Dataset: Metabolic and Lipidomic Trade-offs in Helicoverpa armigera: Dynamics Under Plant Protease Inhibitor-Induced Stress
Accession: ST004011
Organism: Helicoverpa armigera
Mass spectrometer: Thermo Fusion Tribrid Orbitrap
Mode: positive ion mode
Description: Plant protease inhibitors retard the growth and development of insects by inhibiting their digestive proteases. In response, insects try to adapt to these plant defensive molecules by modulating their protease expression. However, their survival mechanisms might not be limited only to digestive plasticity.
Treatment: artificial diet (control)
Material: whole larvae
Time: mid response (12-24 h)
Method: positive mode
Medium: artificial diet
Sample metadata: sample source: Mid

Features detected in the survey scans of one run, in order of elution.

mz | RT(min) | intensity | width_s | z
381.165 | 0.79 | 1.2e5 | 13 | -
222.028 | 0.79 | 1.1e5 | 14 | -
257.123 | 0.79 | 1.1e5 | 11 | -
330.194 | 0.79 | 1.0e5 | 7 | -
420.210 | 0.79 | 1.0e5 | 7 | -
448.289 | 0.79 | 9.0e4 | 11 | -
341.134 | 0.79 | 8.7e4 | 9 | -
373.267 | 0.79 | 8.7e4 | 9 | -
329.134 | 0.79 | 7.5e4 | 11 | -
339.155 | 0.79 | 7.4e4 | 13 | -
403.170 | 0.79 | 6.4e4 | 7 | -
981.476 | 0.79 | 6.4e4 | 9 | -
290.205 | 0.79 | 6.1e4 | 22 | -
389.119 | 0.79 | 6.1e4 | 15 | -
457.217 | 0.79 | 5.6e4 | 13 | -
257.173 | 0.79 | 5.5e4 | 14 | -
343.149 | 0.79 | 5.3e4 | 11 | -
393.201 | 0.79 | 5.1e4 | 18 | -
397.160 | 0.79 | 5.1e4 | 13 | -
439.277 | 0.79 | 5.0e4 | 9 | -
325.139 | 0.79 | 4.9e4 | 9 | -
415.170 | 0.79 | 4.7e4 | 7 | -
548.235 | 0.79 | 4.5e4 | 7 | -
590.282 | 0.82 | 7.2e5 | 11 | 1
943.521 | 0.82 | 5.1e5 | 11 | 1
455.258 | 0.82 | 4.5e5 | 11 | 1
443.238 | 0.82 | 3.3e5 | 9 | 1
510.279 | 0.82 | 2.4e5 | 9 | 1
395.217 | 0.82 | 2.0e5 | 9 | 1
447.123 | 0.82 | 8.0e4 | 9 | -
415.199 | 0.82 | 7.0e4 | 9 | -
422.308 | 0.82 | 6.1e4 | 9 | -
327.214 | 0.82 | 6.1e4 | 18 | -
269.173 | 0.82 | 6.1e4 | 18 | -
309.225 | 0.82 | 5.1e4 | 22 | -
255.157 | 0.82 | 4.5e4 | 11 | -
427.264 | 0.82 | 4.3e4 | 7 | -
568.321 | 0.85 | 6.2e5 | 11 | 1
344.210 | 0.85 | 6.1e5 | 9 | 1
328.223 | 0.85 | 3.2e5 | 7 | -
